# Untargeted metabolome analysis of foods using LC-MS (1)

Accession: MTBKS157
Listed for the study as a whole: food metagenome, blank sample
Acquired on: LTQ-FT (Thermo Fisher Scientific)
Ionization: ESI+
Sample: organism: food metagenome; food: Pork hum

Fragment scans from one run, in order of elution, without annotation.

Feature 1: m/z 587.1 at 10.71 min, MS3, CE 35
(519.2, 100)
(541.3, 3)

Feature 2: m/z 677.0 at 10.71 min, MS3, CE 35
(609.2, 100)
(631.1, 83)
(541.3, 38)
(563.4, 6)
(643.2, 4)

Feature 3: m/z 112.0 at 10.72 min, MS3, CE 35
(110.0, 100)
(94.8, 65)

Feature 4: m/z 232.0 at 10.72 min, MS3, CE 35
(160.1, 100)
(214.2, 2)

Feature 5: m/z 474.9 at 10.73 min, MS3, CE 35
(339.1, 100)
(407.0, 71)

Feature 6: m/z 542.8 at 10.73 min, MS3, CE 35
(407.1, 100)
(475.0, 34)
(497.0, 26)
(339.0, 13)
(406.5, 10)

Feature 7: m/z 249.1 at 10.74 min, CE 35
(111.9, 100)
(232.1, 79)
(159.9, 23)
(178.1, 16)
(180.9, 10)
(231.1, 4)
(132.1, 2)

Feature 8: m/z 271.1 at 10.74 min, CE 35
(253.1, 100)
(254.1, 30)
(198.1, 14)
(227.1, 13)
(200.1, 6)
(207.1, 2)

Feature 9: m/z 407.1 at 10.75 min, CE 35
(339.0, 100)
(271.2, 7)

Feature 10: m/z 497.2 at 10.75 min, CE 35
(271.2, 100)
(429.1, 16)

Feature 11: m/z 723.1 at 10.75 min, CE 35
(587.2, 100)
(677.1, 95)
(655.1, 90)
(700.0, 16)
(519.3, 14)
(699.4, 13)
(688.8, 10)
(555.1, 6)
(609.2, 5)
(665.7, 2)

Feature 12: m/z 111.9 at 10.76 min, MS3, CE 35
(95.1, 100)
